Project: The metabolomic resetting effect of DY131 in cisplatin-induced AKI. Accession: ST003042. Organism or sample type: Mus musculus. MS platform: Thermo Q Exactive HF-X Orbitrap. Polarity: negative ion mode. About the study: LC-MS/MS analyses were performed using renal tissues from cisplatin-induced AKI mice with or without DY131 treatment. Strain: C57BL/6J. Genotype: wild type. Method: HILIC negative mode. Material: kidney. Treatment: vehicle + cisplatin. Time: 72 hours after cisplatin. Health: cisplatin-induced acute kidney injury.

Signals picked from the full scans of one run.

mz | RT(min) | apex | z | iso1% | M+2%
210.994 | 0.38 | 3.9e6 | - | - | -
204.981 | 0.39 | 1.6e6 | - | - | -
187.006 | 0.42 | 8.9e8 | 1 | 8 | 5
172.990 | 0.42 | 3.8e8 | 1 | 6 | 4
107.049 | 0.42 | 3.4e7 | 1 | 6 | -
93.033 | 0.42 | 1.8e7 | - | - | -
293.178 | 0.42 | 3.7e6 | - | - | -
206.996 | 0.42 | 5.1e5 | - | - | -
465.304 | 0.44 | 7.8e7 | 1 | 31 | -
239.996 | 0.44 | 2.9e6 | - | - | -
233.012 | 0.45 | 5.6e6 | - | - | -
325.183 | 0.47 | 1.6e7 | 1 | 18 | -
311.168 | 0.47 | 1.3e7 | - | - | -
339.199 | 0.47 | 1.1e7 | - | - | -
79.956 | 0.47 | 5.6e6 | - | - | -
425.011 | 0.47 | 3.7e6 | - | - | -
291.959 | 0.47 | 2.4e6 | - | - | -
212.001 | 0.48 | 1.2e9 | 1 | 9 | 4
297.152 | 0.48 | 5.0e6 | - | - | -
132.044 | 0.48 | 3.7e6 | - | - | -
80.964 | 0.48 | 1.9e6 | - | - | -
217.016 | 0.50 | 7.9e7 | 1 | 8 | 4
137.060 | 0.50 | 2.0e6 | - | - | -
251.095 | 0.51 | 5.2e6 | - | - | -
203.001 | 0.51 | 4.5e6 | - | - | -
256.027 | 0.51 | 1.0e6 | - | - | -
165.040 | 0.51 | 8.7e5 | - | - | -
116.906 | 0.53 | 5.1e7 | - | - | -
118.903 | 0.53 | 4.8e7 | - | - | -
120.900 | 0.53 | 1.6e7 | - | - | -
192.980 | 0.53 | 2.4e6 | - | - | -
114.935 | 0.53 | 1.9e6 | - | - | -
574.451 | 0.53 | 1.8e6 | - | - | -
300.987 | 0.54 | 1.2e6 | - | - | -
196.975 | 0.54 | 6.1e5 | - | - | -
141.016 | 0.56 | 8.8e5 | - | - | -
149.470 | 0.56 | 3.9e5 | - | - | -
309.221 | 0.57 | 7.9e5 | - | - | -
101.060 | 0.57 | 4.0e5 | - | - | -
99.019 | 0.57 | 3.8e5 | - | - | -
285.221 | 0.57 | 3.6e5 | - | - | -
119.975 | 0.59 | 4.4e6 | - | - | -
239.996 | 0.59 | 2.9e6 | - | - | -
206.971 | 0.59 | 2.2e6 | - | - | -
144.065 | 0.59 | 1.3e6 | - | - | -
96.959 | 0.59 | 4.2e5 | - | - | -
110.974 | 0.60 | 4.4e7 | - | - | -
865.501 | 0.60 | 3.8e7 | 1 | 56 | 19
388.251 | 0.60 | 7.6e6 | - | - | -
227.996 | 0.60 | 2.9e6 | - | - | -
153.981 | 0.60 | 2.7e6 | - | - | -
243.992 | 0.60 | 7.4e5 | - | - | -
817.500 | 0.62 | 2.5e7 | 1 | 53 | -
819.516 | 0.62 | 1.6e7 | 1 | 46 | -
793.500 | 0.62 | 6.6e6 | 1 | 46 | -
386.237 | 0.62 | 6.3e6 | - | - | -
362.236 | 0.62 | 3.5e6 | - | - | -
791.488 | 0.62 | 2.1e6 | - | - | -
222.933 | 0.62 | 1.4e6 | - | - | -
224.930 | 0.62 | 1.3e6 | - | - | -
182.045 | 0.62 | 1.2e6 | - | - | -
200.885 | 0.62 | 7.4e5 | - | - | -
279.232 | 0.63 | 1.9e8 | 1 | 20 | -
281.248 | 0.63 | 1.8e8 | 1 | 20 | -
255.232 | 0.63 | 1.3e8 | 1 | 17 | -
303.232 | 0.63 | 5.8e7 | 1 | 19 | -
327.232 | 0.63 | 5.3e7 | 1 | 24 | -
283.264 | 0.63 | 4.4e7 | 1 | 20 | -
769.500 | 0.63 | 3.0e7 | 1 | 47 | -
253.217 | 0.63 | 2.8e7 | 1 | 16 | -
771.515 | 0.63 | 2.7e7 | 1 | 44 | -
249.007 | 0.63 | 1.4e7 | - | - | -
773.532 | 0.63 | 1.2e7 | - | - | -
309.280 | 0.63 | 8.8e6 | 1 | 20 | -
251.201 | 0.63 | 8.4e6 | - | - | -
329.248 | 0.63 | 7.8e6 | - | - | -
301.217 | 0.63 | 7.3e6 | - | - | -
307.264 | 0.63 | 7.2e6 | 1 | 22 | -
305.248 | 0.63 | 6.8e6 | - | - | -
227.201 | 0.63 | 6.7e6 | - | - | -
277.216 | 0.63 | 6.2e6 | 1 | 19 | -
331.263 | 0.63 | 4.8e6 | - | - | -
795.514 | 0.63 | 4.6e6 | - | - | -
749.525 | 0.63 | 3.6e6 | - | - | -
746.506 | 0.63 | 3.6e6 | - | - | -
225.185 | 0.63 | 2.9e6 | - | - | -
223.170 | 0.63 | 2.5e6 | - | - | -
743.486 | 0.63 | 2.4e6 | - | - | -
797.530 | 0.63 | 2.4e6 | - | - | -
199.169 | 0.63 | 2.2e6 | - | - | -
269.248 | 0.63 | 2.1e6 | - | - | -
267.233 | 0.63 | 1.4e6 | - | - | -
373.295 | 0.63 | 1.0e6 | - | - | -
337.311 | 0.63 | 7.1e5 | - | - | -
447.165 | 0.63 | 6.9e5 | - | - | -
239.164 | 0.63 | 4.1e5 | - | - | -
121.028 | 0.63 | 3.9e5 | - | - | -
254.981 | 0.65 | 2.8e8 | 1 | 6 | 5
175.024 | 0.65 | 1.4e7 | 1 | 7 | -
87.007 | 0.65 | 1.2e6 | - | - | -
171.138 | 0.65 | 6.7e5 | - | - | -
159.029 | 0.65 | 4.4e5 | - | - | -
864.574 | 0.66 | 2.3e6 | - | - | -
850.596 | 0.66 | 1.9e6 | - | - | -
722.512 | 0.66 | 9.5e5 | - | - | -
788.521 | 0.66 | 7.9e5 | - | - | -
868.606 | 0.66 | 7.2e5 | - | - | -
790.535 | 0.66 | 4.5e5 | - | - | -
233.012 | 0.66 | 4.2e5 | - | - | -
840.573 | 0.68 | 1.5e6 | - | - | -
842.592 | 0.68 | 8.5e5 | 1 | 38 | -
762.507 | 0.68 | 6.5e5 | - | - | -
141.016 | 0.68 | 3.7e5 | - | - | -
226.986 | 0.69 | 9.0e5 | - | - | -
116.933 | 0.69 | 6.1e5 | - | - | -
135.970 | 0.72 | 2.3e6 | - | - | -
865.502 | 0.72 | 2.1e6 | 1 | 51 | 17
483.116 | 0.72 | 3.9e5 | - | - | -
263.023 | 0.74 | 8.3e6 | 1 | 9 | 5
112.987 | 0.74 | 1.4e6 | - | - | -
399.274 | 0.74 | 3.5e5 | - | - | -
819.517 | 0.75 | 2.0e6 | 1 | 51 | 19
269.248 | 0.75 | 1.3e6 | - | - | -
397.258 | 0.75 | 5.9e5 | - | - | -
375.219 | 0.75 | 3.8e5 | - | - | -
255.232 | 0.77 | 9.7e7 | 1 | 17 | 1
253.217 | 0.77 | 1.8e7 | 1 | 18 | -
277.216 | 0.77 | 3.5e6 | - | - | -
817.499 | 0.77 | 3.1e6 | 1 | 47 | -
793.502 | 0.77 | 1.1e6 | - | - | -
373.259 | 0.77 | 5.2e5 | - | - | -
351.220 | 0.77 | 4.0e5 | - | - | -
251.201 | 0.78 | 6.4e6 | - | - | -
769.500 | 0.78 | 4.7e6 | 1 | 48 | -
771.515 | 0.78 | 4.4e6 | 1 | 43 | -
135.944 | 0.78 | 3.1e6 | - | - | -
95.951 | 0.78 | 2.7e6 | - | - | -
242.012 | 0.78 | 1.6e6 | - | - | -
241.216 | 0.78 | 1.5e6 | - | - | -
137.939 | 0.78 | 1.2e6 | - | - | -
227.201 | 0.80 | 1.1e7 | 1 | 17 | -
225.185 | 0.80 | 4.1e6 | 1 | 17 | -
223.169 | 0.80 | 3.8e6 | - | - | -
140.975 | 0.80 | 1.4e6 | - | - | -
249.185 | 0.80 | 1.2e6 | - | - | -
778.513 | 0.80 | 1.1e6 | 1 | 44 | -
220.987 | 0.80 | 6.8e5 | - | - | -
233.939 | 0.80 | 4.1e5 | - | - | -
199.169 | 0.81 | 6.7e6 | 1 | 12 | -
177.039 | 0.83 | 3.5e6 | 1 | 6 | -
197.154 | 0.83 | 1.8e6 | - | - | -
127.998 | 0.83 | 7.4e5 | - | - | -
147.982 | 0.83 | 6.1e5 | - | - | -
126.935 | 0.83 | 3.2e5 | - | - | -
129.055 | 0.84 | 8.4e5 | - | - | -
175.017 | 0.84 | 3.0e5 | - | - | -
171.138 | 0.86 | 2.2e6 | 1 | 10 | -
157.122 | 0.89 | 1.3e6 | - | - | -
112.003 | 0.89 | 3.3e5 | - | - | -
265.056 | 0.90 | 3.7e5 | 1 | 9 | -
114.018 | 0.92 | 5.1e6 | - | - | -
205.034 | 0.92 | 2.1e6 | 1 | 10 | -
293.063 | 0.94 | 3.4e6 | 1 | 11 | 8
106.040 | 0.95 | 2.4e6 | 1 | 6 | -
158.201 | 0.95 | 4.6e5 | 1 | 11 | -
143.107 | 0.97 | 1.4e6 | - | - | -
391.225 | 0.97 | 3.2e5 | - | - | -
140.985 | 0.98 | 1.2e6 | - | - | -
358.241 | 0.98 | 4.8e5 | - | - | -
80.916 | 1.00 | 2.4e7 | - | - | -
78.918 | 1.00 | 1.8e7 | - | - | -
129.055 | 1.00 | 2.0e6 | 1 | 8 | -
279.047 | 1.00 | 5.2e5 | - | - | -
483.115 | 1.00 | 3.8e5 | 1 | 18 | -
241.072 | 1.01 | 2.8e6 | - | - | -
297.242 | 1.01 | 7.8e5 | - | - | -
181.061 | 1.01 | 4.1e5 | - | - | -
797.534 | 1.01 | 3.0e5 | 1 | 50 | -
121.039 | 1.03 | 2.5e6 | - | - | -
222.080 | 1.03 | 1.9e6 | 1 | 9 | 5
773.531 | 1.03 | 1.8e6 | 1 | 50 | 28
164.034 | 1.03 | 9.5e5 | - | - | -
771.514 | 1.03 | 9.1e5 | - | - | -
295.227 | 1.03 | 6.6e5 | - | - | -
769.500 | 1.03 | 6.4e5 | 1 | 65 | -
738.508 | 1.03 | 6.2e5 | 1 | 41 | -
220.064 | 1.03 | 5.2e5 | - | - | -
269.212 | 1.03 | 4.6e5 | - | - | -
747.518 | 1.04 | 4.0e6 | 1 | 50 | 15
155.000 | 1.04 | 1.4e6 | - | - | -
816.577 | 1.04 | 1.1e6 | 1 | 49 | -
745.500 | 1.04 | 9.4e5 | - | - | -
271.227 | 1.04 | 3.9e5 | - | - | -
244.137 | 1.04 | 3.8e5 | - | - | -
145.013 | 1.06 | 4.9e5 | - | - | -
210.007 | 1.06 | 3.0e5 | - | - | -
242.049 | 1.07 | 3.1e6 | 1 | 10 | -
209.066 | 1.07 | 6.1e5 | - | - | -
241.180 | 1.07 | 4.2e5 | - | - | -
239.164 | 1.07 | 3.5e5 | - | - | -
876.609 | 1.07 | 3.3e5 | 1 | 57 | 23
850.594 | 1.09 | 1.1e6 | 1 | 52 | 22
226.986 | 1.09 | 8.4e5 | 1 | 5 | -
141.016 | 1.09 | 5.1e5 | - | - | -
325.274 | 1.09 | 3.9e5 | 1 | 22 | -
866.589 | 1.09 | 3.6e5 | - | - | -
868.605 | 1.09 | 3.5e5 | 1 | 57 | -
115.039 | 1.12 | 4.4e5 | - | - | -
181.016 | 1.13 | 5.0e5 | 1 | 7 | 12
207.050 | 1.15 | 5.9e5 | - | - | -
125.034 | 1.19 | 2.1e6 | - | - | -
247.003 | 1.21 | 4.1e5 | - | - | -
244.046 | 1.22 | 2.2e6 | 1 | 10 | -
229.028 | 1.22 | 1.6e6 | 1 | 8 | 4
236.059 | 1.22 | 1.2e6 | - | - | -
208.064 | 1.22 | 1.2e6 | - | - | -
115.075 | 1.22 | 1.1e6 | - | - | -
864.572 | 1.22 | 1.1e6 | 1 | 52 | -
206.048 | 1.22 | 6.1e5 | - | - | -
140.985 | 1.22 | 4.7e5 | - | - | -
202.050 | 1.22 | 3.5e5 | - | - | -
89.023 | 1.24 | 1.7e6 | 1 | 4 | -
117.018 | 1.24 | 1.6e6 | - | - | -
189.003 | 1.24 | 9.0e5 | - | - | -
299.258 | 1.24 | 3.6e5 | 1 | 19 | -
161.008 | 1.24 | 3.4e5 | - | - | -
109.039 | 1.25 | 1.8e6 | - | - | -
111.008 | 1.25 | 4.9e5 | - | - | -
147.029 | 1.25 | 4.8e5 | - | - | -
287.007 | 1.27 | 2.6e6 | 1 | 8 | 3
151.050 | 1.28 | 1.4e6 | - | - | -
211.071 | 1.28 | 8.7e5 | - | - | -
122.975 | 1.33 | 6.7e6 | 1 | 2 | -
127.039 | 1.33 | 7.3e5 | - | - | -
368.991 | 1.33 | 3.5e5 | - | - | -
115.039 | 1.33 | 3.4e5 | - | - | -
370.988 | 1.33 | 3.3e5 | - | - | -
111.019 | 1.37 | 9.8e7 | 1 | 5 | -
916.583 | 1.37 | 3.0e5 | 1 | 47 | -
88.003 | 1.39 | 5.0e5 | - | - | -
238.075 | 1.40 | 7.0e5 | 1 | 9 | -
272.059 | 1.40 | 6.9e5 | - | - | -
192.032 | 1.40 | 5.1e5 | - | - | -
258.044 | 1.48 | 5.5e5 | 1 | 13 | -
194.049 | 1.49 | 1.8e6 | 1 | 7 | -
142.013 | 1.54 | 9.7e5 | - | - | -
356.103 | 1.57 | 3.2e5 | 1 | 15 | -
134.046 | 1.58 | 2.4e6 | 1 | 6 | -
301.103 | 1.58 | 4.4e5 | 1 | 17 | -
171.102 | 1.60 | 7.4e6 | 1 | 10 | -
241.082 | 1.60 | 1.8e6 | 1 | 10 | -
206.012 | 1.60 | 1.0e6 | - | - | -
555.273 | 1.60 | 6.4e5 | - | - | -
770.514 | 1.60 | 5.7e5 | - | - | -
140.985 | 1.60 | 3.9e5 | - | - | -
772.528 | 1.61 | 1.3e6 | 1 | 47 | -
742.538 | 1.61 | 3.7e5 | - | - | -
149.046 | 1.63 | 2.2e6 | - | - | -
145.013 | 1.63 | 1.0e6 | - | - | -
101.023 | 1.63 | 8.1e5 | - | - | -
190.053 | 1.63 | 3.4e5 | - | - | -
129.018 | 1.64 | 5.0e6 | 1 | 6 | -
764.523 | 1.64 | 2.9e6 | 1 | 49 | -
112.987 | 1.64 | 2.3e6 | - | - | -
173.008 | 1.64 | 2.1e6 | 1 | 7 | -
142.997 | 1.64 | 1.8e6 | - | - | -
99.007 | 1.64 | 1.5e6 | - | - | -
748.528 | 1.64 | 1.4e6 | 1 | 49 | -
746.512 | 1.64 | 1.4e6 | 1 | 45 | -
85.028 | 1.64 | 6.0e5 | - | - | -
786.507 | 1.64 | 5.7e5 | 1 | 49 | -
175.983 | 1.64 | 4.2e5 | - | - | -
766.538 | 1.66 | 3.4e6 | 1 | 47 | -
279.232 | 1.66 | 2.3e6 | 1 | 18 | -
281.248 | 1.66 | 2.2e6 | 1 | 18 | -
255.232 | 1.66 | 2.0e6 | 1 | 18 | -
722.512 | 1.66 | 1.8e6 | 1 | 45 | 26
233.029 | 1.66 | 1.7e6 | 1 | 9 | -
738.508 | 1.66 | 1.7e6 | 1 | 45 | -
788.520 | 1.66 | 1.5e6 | 1 | 57 | -
762.507 | 1.66 | 1.3e6 | 1 | 46 | -
87.007 | 1.66 | 9.7e5 | - | - | -
283.264 | 1.66 | 8.0e5 | 1 | 18 | -
790.538 | 1.66 | 7.3e5 | 1 | 51 | -
750.541 | 1.66 | 6.9e5 | - | - | -
740.522 | 1.66 | 5.9e5 | 1 | 46 | -
303.232 | 1.66 | 5.6e5 | 1 | 25 | -
774.543 | 1.66 | 5.4e5 | 1 | 52 | -
327.232 | 1.66 | 5.4e5 | 1 | 26 | -
112.022 | 1.66 | 4.4e5 | - | - | -
115.039 | 1.66 | 3.8e5 | - | - | -
175.024 | 1.66 | 3.6e5 | - | - | -
212.001 | 1.66 | 3.3e5 | - | - | -
131.034 | 1.66 | 3.1e5 | - | - | -
192.032 | 1.67 | 8.3e5 | 1 | 9 | -
373.295 | 1.67 | 4.8e5 | 1 | 26 | -
151.060 | 1.69 | 4.3e5 | - | - | -
509.289 | 1.69 | 3.6e5 | 1 | 32 | -
103.002 | 1.70 | 9.8e5 | - | - | -
75.007 | 1.70 | 3.0e5 | - | - | -
157.086 | 1.72 | 5.2e6 | 1 | 8 | -
135.970 | 1.72 | 2.0e6 | - | - | -
187.133 | 1.72 | 6.7e5 | 1 | 13 | -
244.137 | 1.72 | 3.1e5 | 1 | 17 | -
282.992 | 1.82 | 6.4e5 | 1 | 16 | -
227.067 | 1.87 | 1.5e6 | 1 | 9 | -
287.088 | 1.87 | 3.9e5 | 1 | 14 | -
133.049 | 1.91 | 6.7e5 | - | - | -
179.034 | 1.99 | 3.1e5 | - | - | -
507.271 | 2.00 | 5.7e5 | - | - | -
205.028 | 2.02 | 8.0e5 | - | - | -
195.087 | 2.02 | 3.6e5 | 1 | 10 | -
135.065 | 2.02 | 3.3e5 | - | - | -
121.028 | 2.05 | 6.6e5 | - | - | -
239.016 | 2.07 | 5.5e5 | 1 | 9 | 14
94.980 | 2.08 | 1.5e6 | - | - | -
112.003 | 2.08 | 3.7e5 | - | - | -
124.006 | 2.16 | 1.1e6 | - | - | -
208.027 | 2.17 | 5.6e6 | 1 | 6 | 5
190.035 | 2.17 | 9.1e5 | - | - | -
842.589 | 2.17 | 6.3e5 | - | - | -
97.003 | 2.17 | 4.0e5 | - | - | -
140.009 | 2.19 | 1.3e6 | - | - | -
238.075 | 2.20 | 3.8e5 | - | - | -
183.015 | 2.20 | 3.3e5 | - | - | -
137.985 | 2.23 | 2.2e6 | - | - | -
112.003 | 2.25 | 3.4e5 | - | - | -
87.007 | 2.26 | 1.6e7 | 1 | 4 | -
816.577 | 2.26 | 1.8e6 | 1 | 48 | -
137.034 | 2.26 | 1.5e6 | - | - | -
204.069 | 2.26 | 8.2e5 | - | - | -
102.018 | 2.26 | 7.5e5 | - | - | -
818.590 | 2.26 | 7.2e5 | - | - | -
844.608 | 2.26 | 6.0e5 | - | - | -
188.019 | 2.26 | 4.4e5 | - | - | -
159.102 | 2.26 | 3.3e5 | - | - | -
131.070 | 2.34 | 4.5e6 | 1 | 8 | -
819.591 | 2.34 | 3.2e5 | - | - | -
99.007 | 2.37 | 2.2e6 | 1 | 5 | -
265.086 | 2.37 | 4.1e5 | 1 | 11 | -
177.039 | 2.38 | 6.6e5 | - | - | -
180.999 | 2.38 | 6.2e5 | - | - | -
210.043 | 2.40 | 5.2e6 | 1 | 7 | 5
792.577 | 2.47 | 5.3e5 | 1 | 50 | -
182.012 | 2.47 | 3.0e5 | - | - | -
147.065 | 2.49 | 4.0e5 | - | - | -
159.029 | 2.49 | 3.9e5 | - | - | -
202.071 | 2.52 | 3.4e5 | - | - | -
141.016 | 2.53 | 8.5e5 | - | - | -
257.077 | 2.53 | 3.2e5 | - | - | -
379.070 | 2.55 | 3.2e5 | - | - | -
154.025 | 2.56 | 4.7e5 | - | - | -
197.031 | 2.58 | 1.5e7 | 1 | 6 | 1
300.039 | 2.58 | 3.0e6 | 1 | 10 | 4
165.004 | 2.58 | 6.6e5 | - | - | -
209.066 | 2.60 | 1.1e6 | - | - | -
149.044 | 2.61 | 1.6e6 | 1 | 7 | -
152.082 | 2.63 | 3.5e5 | - | - | -
79.956 | 2.64 | 1.7e6 | - | - | -
106.980 | 2.64 | 1.5e6 | - | - | -
99.044 | 2.64 | 8.4e5 | - | - | -
124.606 | 2.64 | 3.8e5 | - | - | -
124.990 | 2.66 | 1.7e8 | 1 | 2 | 4
94.980 | 2.66 | 4.9e6 | - | - | -
874.595 | 2.66 | 7.2e5 | 1 | 43 | -
772.528 | 2.68 | 2.7e6 | 1 | 52 | -
555.273 | 2.68 | 1.9e6 | 1 | 37 | -
93.033 | 2.68 | 5.4e5 | - | - | -
848.581 | 2.68 | 3.2e5 | - | - | -
531.271 | 2.68 | 3.2e5 | - | - | -
244.975 | 2.70 | 2.1e6 | 1 | 9 | 6
748.525 | 2.71 | 2.1e6 | 1 | 52 | -
770.514 | 2.71 | 1.2e6 | 1 | 58 | -
876.609 | 2.71 | 1.2e6 | 1 | 59 | 23
750.541 | 2.71 | 1.1e6 | 1 | 49 | -
190.053 | 2.71 | 5.8e5 | - | - | -
206.971 | 2.71 | 5.5e5 | - | - | -
746.512 | 2.73 | 2.5e6 | 1 | 49 | -
892.609 | 2.73 | 9.6e5 | 1 | 54 | 20
890.591 | 2.73 | 6.4e5 | 1 | 54 | -
888.578 | 2.73 | 4.6e5 | 1 | 52 | -
824.582 | 2.73 | 4.2e5 | 1 | 53 | -
117.055 | 2.74 | 1.8e7 | 1 | 6 | -
868.605 | 2.74 | 1.4e6 | 1 | 48 | -
228.160 | 2.74 | 3.9e5 | - | - | -
850.594 | 2.76 | 3.6e6 | 1 | 53 | 18
722.512 | 2.76 | 3.2e6 | 1 | 46 | -
509.289 | 2.76 | 1.0e6 | 1 | 29 | -
864.572 | 2.77 | 4.5e6 | 1 | 51 | -
826.594 | 2.77 | 5.2e5 | 1 | 45 | 29
788.521 | 2.79 | 2.5e6 | 1 | 52 | -
790.538 | 2.79 | 1.2e6 | 1 | 54 | 18
766.540 | 2.80 | 8.2e6 | 1 | 49 | 13
764.523 | 2.80 | 6.6e6 | 1 | 45 | -
840.577 | 2.80 | 3.6e6 | 1 | 54 | -
786.509 | 2.80 | 1.0e6 | 1 | 46 | -
724.525 | 2.80 | 6.7e5 | 1 | 47 | -
842.589 | 2.82 | 3.4e6 | 1 | 49 | -
762.507 | 2.82 | 3.3e6 | 1 | 48 | -
844.608 | 2.82 | 2.5e6 | 1 | 55 | 18
